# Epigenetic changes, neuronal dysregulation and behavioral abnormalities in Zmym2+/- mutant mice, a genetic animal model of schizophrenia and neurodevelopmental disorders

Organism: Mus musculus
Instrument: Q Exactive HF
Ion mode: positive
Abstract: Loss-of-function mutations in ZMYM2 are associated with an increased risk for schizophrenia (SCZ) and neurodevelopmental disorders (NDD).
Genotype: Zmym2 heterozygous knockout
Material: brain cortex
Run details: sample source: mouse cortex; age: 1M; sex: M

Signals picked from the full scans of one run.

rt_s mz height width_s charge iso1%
328 779.576 7.3e5 6 - -
328 216.085 4.1e5 9 - -
329 762.542 3.5e5 3 1 59
329 144.982 1.0e6 3 - -
329 782.595 2.7e5 3 - -
329 412.415 6.6e5 3 1 31
329 83.169 4.1e5 3 - -
329 83.280 3.1e5 2 - -
329 83.168 6.8e5 3 - -
330 204.087 4.1e5 4 - -
330 118.065 2.8e5 9 - -
330 88.060 5.8e5 2 - -
330 144.982 5.7e5 1 - -
330 790.537 2.5e6 4 1 48
330 88.171 2.9e5 4 - -
331 152.057 1.3e6 5 - -
331 88.060 5.7e5 3 - -
331 196.170 5.1e5 2 - -
331 88.061 3.5e5 2 - -
332 85.394 5.2e5 3 - -
332 766.537 2.9e6 4 1 51
332 796.584 1.1e6 4 1 47
332 85.393 5.6e5 1 - -
332 84.946 3.5e5 1 - -
332 85.505 2.7e5 4 - -
333 728.559 1.9e6 4 1 47
333 730.575 8.5e5 4 - -
333 84.945 4.1e5 3 - -
333 84.946 2.7e5 3 - -
333 125.071 3.7e5 2 - -
334 726.544 9.4e5 4 1 45
334 754.574 6.5e5 5 1 51
334 731.578 4.1e5 5 1 32
334 738.507 2.5e5 3 1 48
334 196.170 6.9e5 4 - -
334 125.071 5.8e5 1 - -
335 124.087 7.9e5 1 - -
335 244.079 6.1e5 5 1 9
335 700.527 3.8e5 3 1 45
335 144.982 1.2e6 3 - -
335 746.570 1.8e6 4 1 49
335 742.539 6.6e5 3 1 48
335 146.980 5.3e5 4 - -
336 123.056 4.0e5 1 - -
336 114.066 2.8e5 5 - -
336 144.982 1.4e6 1 - -
336 204.087 5.8e5 10 1 9
337 198.185 1.3e6 6 - -
337 158.027 4.4e5 1 - -
337 123.056 4.0e5 2 - -
337 146.980 6.6e5 1 - -
338 716.522 9.6e5 3 1 43
338 196.170 7.9e5 2 - -
338 144.982 1.5e6 2 - -
338 344.228 7.4e5 5 1 19
338 137.059 4.6e5 1 - -
338 124.087 1.1e6 4 - -
338 125.071 1.0e6 1 - -
339 198.185 1.4e6 2 - -
339 704.559 5.9e5 3 1 41
339 123.056 3.8e5 1 - -
339 690.506 2.8e5 4 1 50
340 216.085 4.4e5 4 - -
340 404.142 2.4e5 5 - -
340 272.100 2.4e5 5 - -
340 144.982 1.6e6 3 - -
340 125.071 1.1e6 1 - -
340 137.059 7.5e5 3 1 7
340 123.056 3.7e5 1 - -
340 198.185 1.5e6 2 - -
341 125.071 1.1e6 1 - -
341 360.362 7.4e5 4 1 27
341 788.543 3.7e5 5 - -
341 242.284 6.2e5 3 1 17
342 125.071 1.1e6 5 - -
342 216.085 4.3e5 2 - -
342 198.185 1.6e6 2 - -
343 100.076 2.0e6 12 - -
343 196.170 8.8e5 2 - -
343 158.027 5.7e5 6 - -
343 332.331 2.7e6 4 1 24
343 269.088 9.4e5 17 - -
343 123.056 4.7e5 3 - -
343 158.027 4.6e5 1 - -
343 118.065 3.3e5 10 - -
343 331.303 2.5e5 20 1 12
344 358.331 3.5e5 17 - -
344 330.300 1.1e6 20 - -
344 286.274 4.4e5 22 1 21
345 100.076 2.1e6 2 - -
345 182.985 4.9e5 9 - -
345 148.060 3.6e5 4 - -
345 123.056 4.9e5 2 - -
346 198.185 1.7e6 3 - -
346 231.135 8.3e5 9 - -
346 138.049 3.1e5 17 - -
346 270.315 1.9e6 3 1 20
346 165.114 7.5e5 4 - -
346 140.107 3.9e5 12 - -
346 100.076 2.0e6 2 - -
346 196.170 9.6e5 5 - -
346 299.161 2.4e5 4 - -
347 124.087 1.4e6 8 - -
347 148.060 4.5e5 2 - -
347 304.300 1.8e6 3 1 22
347 123.056 5.8e5 3 - -
347 374.362 4.0e5 3 1 24
348 242.284 1.1e6 1 - -
348 114.066 4.6e5 12 - -
348 100.076 2.1e6 3 - -
348 148.060 4.6e5 1 - -
349 124.087 1.4e6 3 - -
349 242.284 2.2e6 1 1 18
349 125.071 1.1e6 3 - -
349 186.222 7.6e5 13 - -
349 148.060 5.0e5 3 - -
349 118.065 3.2e5 3 - -
349 314.341 2.7e5 3 1 22
349 144.982 2.4e6 8 - -
349 309.326 1.5e6 3 1 22
349 123.056 6.4e5 3 - -
349 147.076 3.7e5 16 - -
349 244.079 3.0e5 8 - -
349 165.114 1.2e6 3 - -
349 455.420 4.8e5 4 1 32
350 182.985 5.3e5 4 - -
350 332.279 3.6e5 3 1 23
350 372.347 3.1e5 4 - -
351 281.295 2.4e6 1 - -
351 125.071 9.7e5 3 - -
351 411.394 2.8e5 3 1 30
351 288.254 1.7e6 4 1 15
351 286.310 6.1e5 3 1 18
351 158.027 5.5e5 10 - -
351 307.044 5.1e5 9 1 11
351 291.070 5.0e5 14 - -
351 310.310 4.8e5 3 1 23
351 216.085 4.6e5 23 - -
351 159.028 3.9e5 7 1 10
352 198.185 1.7e6 6 - -
352 258.108 3.3e5 4 1 13
352 130.050 2.5e5 17 - -
352 144.982 2.4e6 3 - -
352 146.980 1.1e6 10 - -
352 112.051 4.4e5 4 - -
352 114.066 4.4e5 7 - -
353 281.295 2.9e6 1 - -
353 196.170 9.4e5 3 - -
353 166.072 4.3e5 1 - -
353 302.269 2.5e5 8 - -
353 137.046 2.6e6 4 - -
353 144.982 2.5e6 2 - -
353 198.185 1.7e6 2 - -
353 284.295 1.3e6 3 1 22
353 244.263 1.3e6 23 - -
353 340.393 9.0e5 3 1 25
353 202.071 7.6e5 7 1 10
353 358.368 6.5e5 3 1 26
353 182.985 6.1e5 4 1 6
353 515.442 3.2e5 3 1 34
353 125.071 9.1e5 2 - -
353 326.305 2.8e5 3 1 17
354 246.095 3.6e5 8 - -
354 186.222 1.3e6 5 - -
354 344.316 3.5e5 4 1 27
354 796.584 3.1e5 4 - -
354 318.327 2.8e5 22 - -
355 182.985 5.7e5 1 - -
355 166.072 1.2e6 4 1 7
355 258.279 9.6e5 3 - -
355 125.071 9.2e5 4 - -
355 224.113 3.1e5 12 1 9
355 198.185 1.7e6 4 - -
355 124.087 1.5e6 5 - -
355 158.027 5.2e5 39 - -
356 388.254 5.9e5 5 1 22
356 312.362 6.9e5 3 1 23
356 288.282 4.1e5 5 - -
356 330.336 3.8e5 6 1 24
356 300.281 2.9e5 4 - -
356 165.114 2.0e6 7 - -
356 166.098 5.8e5 20 - -
356 187.225 1.4e6 3 1 7
356 125.071 8.3e5 2 - -
356 430.389 7.0e5 3 1 29
356 114.066 3.9e5 1 - -
356 304.284 3.1e5 10 - -
357 144.982 2.7e6 3 - -
357 200.237 3.4e5 3 1 18
357 72.072 2.6e5 16 - -
357 146.980 1.2e6 6 - -
357 280.263 8.4e5 3 1 20
357 136.062 6.5e5 4 - -
358 137.046 1.8e6 4 - -
358 112.051 2.7e6 1 - -
358 144.982 2.6e6 1 - -
358 244.093 2.6e6 1 - -
358 244.227 9.9e5 3 1 16
358 114.066 4.5e5 4 - -
358 198.185 1.6e6 3 - -
